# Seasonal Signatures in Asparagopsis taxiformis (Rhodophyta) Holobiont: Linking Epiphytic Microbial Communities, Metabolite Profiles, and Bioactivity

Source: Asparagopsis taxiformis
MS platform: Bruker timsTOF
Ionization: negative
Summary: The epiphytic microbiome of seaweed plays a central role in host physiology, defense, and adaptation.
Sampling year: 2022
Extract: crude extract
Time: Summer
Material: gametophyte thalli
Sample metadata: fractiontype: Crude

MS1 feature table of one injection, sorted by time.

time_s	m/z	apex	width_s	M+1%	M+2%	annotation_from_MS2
329	157.1236	6.7e3	11	-	-
329	355.1511	4.1e3	5	-	-
329	421.1229	2.5e3	5	-	-
330	220.1474	1.2e4	7	-	-
330	461.1155	3.8e3	5	-	-
330	527.0878	2.5e3	5	-	-
338	492.5945	5.6e4	7	6	101
338	490.5967	2.7e4	8	-	-
338	496.5907	2.6e4	8	-	-
338	240.8334	2.2e4	7	-	-
338	238.8354	1.1e4	7	-	-
338	242.8314	1.0e4	7	-	-
338	488.5983	5.7e3	8	-	-
338	498.5886	5.4e3	7	-	-
342	239.1293	4.0e3	7	-	-
345	195.1392	5.6e3	7	-	-
345	364.8751	2.5e3	57	-	-
346	538.5831	5.6e3	20	-	-
346	542.5787	5.0e3	20	-	-
346	304.1060	2.4e3	5	-	-
347	540.5807	6.8e3	20	-	-
349	313.1200	3.3e3	7	-	-
351	334.8968	1.4e4	144	-	-
351	100.9858	4.8e3	188	-	-
356	347.8870	2.5e3	63	-	-
357	497.1681	2.4e3	12	-	-
359	350.8709	3.6e3	73	-	-
361	162.9603	3.7e3	151	-	-
362	335.2234	3.4e3	15	-	-
363	447.1346	3.7e3	6	-	-
364	206.9503	9.7e3	164	-	-
365	171.1394	4.6e3	7	-	-
365	373.1413	4.6e3	9	-	-
366	405.1671	5.0e3	8	-	-
367	440.8610	5.6e3	116	-	-
368	188.9396	2.7e4	192	-	-
368	228.9322	1.7e4	150	-	-
368	209.1550	5.4e3	8	-	-
368	204.9136	3.7e3	189	-	-
368	166.9577	2.5e3	151	-	-
370	400.8686	1.2e4	70	-	-
370	277.1817	2.6e3	6	-	-
372	528.5533	6.2e3	7	-	-
372	526.5551	6.2e3	6	-	-
372	530.5515	4.4e3	6	-	-
372	274.7938	3.2e3	6	-	-
372	524.5576	2.8e3	6	-	-
373	572.5031	7.7e4	6	5	78
373	570.5050	6.0e4	6	5	-
373	320.7416	3.4e4	6	-	-
373	318.7438	3.4e4	6	-	-
373	568.5071	2.3e4	6	-	-
373	576.4990	2.2e4	6	-	-
373	316.7459	1.1e4	6	-	-
373	322.7396	1.0e4	6	-	-
373	250.7537	7.6e3	6	-	-
373	252.7520	6.0e3	7	-	-
373	566.5092	4.2e3	5	-	-
373	578.4972	3.3e3	5	-	-
374	206.1551	5.4e3	9	-	-
374	269.2128	3.0e3	5	-	-
374	295.1380	2.4e3	13	-	-
375	310.8782	3.4e3	70	-	-
377	221.1548	1.9e4	7	17	-
377	506.8331	3.9e3	80	-	-
377	352.2132	3.3e3	6	-	-
378	235.1219	3.3e4	6	14	-
378	294.9044	1.4e4	150	-	-
378	292.1924	1.2e4	6	-	-	C17H26NO3-
379	122.9677	9.6e3	223	-	-
380	313.1813	2.6e3	4	-	-
381	310.9355	2.4e3	139	-	-
383	312.9148	6.7e3	130	-	-
383	140.9784	3.8e3	135	-	-
384	283.1379	2.6e3	7	-	-
385	416.8424	3.3e3	69	-	-
387	244.9063	3.2e3	124	-	-
389	283.1556	3.6e3	6	-	-
390	277.1846	1.4e4	9	17	-
390	309.1535	3.5e3	14	-	-
391	445.1620	2.5e3	5	-	-
395	271.2285	2.8e3	7	-	-
396	527.2538	4.9e3	6	-	-
398	124.9245	3.0e3	5	-	-
398	138.9404	3.0e3	8	-	-
398	126.9226	2.6e3	5	-	-
399	297.1535	1.2e5	10	19	6
399	445.1871	2.1e4	6	28	-
399	265.1089	9.3e3	7	-	-
399	337.1461	9.3e3	8	21	-
399	443.1101	7.4e3	10	22	-
399	771.3394	5.0e3	6	-	-
399	145.0507	4.9e3	6	-	-
399	421.1291	4.8e3	10	-	-
399	549.0753	4.0e3	8	-	-
399	509.0825	4.0e3	11	-	-
399	385.1664	3.2e3	11	-	-
399	419.1492	3.0e3	8	-	-
399	615.0475	2.8e3	10	-	-
400	265.1485	2.5e4	6	14	-
404	337.2063	1.5e4	6	23	-
405	291.2005	9.4e3	10	-	-
405	126.9362	3.2e3	15	-	-
406	323.1694	3.4e3	14	-	-
410	211.1343	4.3e3	7	-	-
411	594.9644	5.0e3	6	-	-
412	369.1279	2.7e3	9	-	-
414	311.1691	3.9e5	9	19	5	C17H27O3S-
414	351.1615	2.8e4	9	22	-
414	457.1259	1.9e4	10	20	-
414	435.1438	1.3e4	10	24	-
414	645.3278	9.3e3	6	35	26
414	523.0976	8.8e3	10	21	-
414	563.0908	7.6e3	12	-	-
414	433.1647	6.3e3	10	-	-
414	393.1721	5.9e3	9	-	-
414	369.1723	5.8e3	9	-	-
414	417.1332	4.3e3	10	-	-
414	629.0626	4.2e3	14	-	-
414	685.3198	4.1e3	6	-	-
414	539.1291	2.7e3	12	-	-
414	751.2905	2.6e3	6	-	-
414	541.1078	2.6e3	10	-	-
414	395.1513	2.4e3	12	-	-
415	351.2220	1.3e4	7	22	-
415	669.0546	2.5e3	13	-	-
417	309.1742	5.6e3	6	-	-
417	625.3449	4.5e3	5	-	-
417	685.3662	2.6e3	5	-	-
420	305.2161	5.6e3	11	-	-
421	392.2482	5.6e3	6	-	-
421	247.1347	3.7e3	6	-	-
421	274.1816	3.2e3	9	-	-
424	555.2855	1.4e4	7	33	-
424	675.3973	4.7e3	5	-	-
424	577.2679	3.0e3	6	-	-
425	199.1707	6.7e3	7	-	-
425	353.2008	3.6e3	5	-	-
427	409.1671	3.6e3	9	-	-
427	553.1445	2.5e3	12	-	-
429	325.1848	4.0e5	9	21	5
429	365.1770	3.1e4	9	21	6
429	471.1415	1.9e4	11	22	8
429	449.1598	1.5e4	9	25	-
429	673.3584	8.6e3	7	48	-
429	447.1803	7.6e3	11	24	-
429	537.1136	7.4e3	12	23	-
429	383.1875	7.3e3	8	-	-
429	407.1877	6.7e3	9	23	-
429	431.1491	4.4e3	10	-	-
429	643.0781	3.8e3	15	-	-
429	713.3510	3.6e3	7	-	-
429	483.2737	3.3e3	7	-	-
429	383.1435	3.2e3	10	-	-
430	577.1062	6.6e3	12	-	-
431	293.1789	1.4e4	6	17	-
431	526.5897	7.0e3	6	-	-
431	524.5920	5.4e3	6	-	-
433	421.2269	9.5e3	6	-	-
438	400.8686	6.2e3	12	-	-
443	339.2002	2.9e5	8	22	5
443	379.1927	2.4e4	9	22	6
443	485.1571	1.3e4	9	28	-
443	463.1750	1.2e4	9	26	-
443	461.1956	6.1e3	9	-	-
443	421.2034	6.0e3	9	-	-
443	551.1288	5.9e3	9	-	-
443	397.2033	5.8e3	8	-	-
443	591.1216	5.3e3	11	31	-
443	701.3884	4.2e3	5	-	-
443	445.1643	3.8e3	10	-	-
443	423.1822	3.5e3	9	-	-
443	657.0929	2.9e3	10	-	-
443	397.1590	2.7e3	9	-	-
445	323.1866	9.5e3	5	-	-
445	131.0348	2.6e3	5	-	-
446	225.1862	5.1e3	6	-	-
447	463.2912	9.8e3	6	-	-
447	523.3124	5.6e3	6	-	-
447	653.3024	5.0e3	5	-	-
447	485.2740	4.3e3	6	-	-
448	337.2060	3.9e3	6	-	-
451	653.3761	7.3e4	6	33	9
451	713.3970	4.7e4	5	37	11
451	675.3580	2.4e4	6	36	10
451	697.3399	1.0e4	7	34	-
451	699.3810	8.7e3	5	37	-
451	537.3069	6.3e3	10	28	-
451	597.3284	4.3e3	6	-	-
451	735.3777	4.1e3	6	-	-
451	737.3322	4.1e3	6	-	-
451	689.3527	3.2e3	5	-	-
451	757.3604	3.2e3	5	-	-
451	803.3030	3.2e3	6	-	-
452	213.1863	3.6e3	8	-	-
456	440.8609	3.3e3	31	-	-
457	473.2829	1.7e4	5	28	-
457	381.2332	2.5e3	4	-	-
458	417.2108	8.2e3	9	24	-
458	353.2163	5.5e3	8	-	-
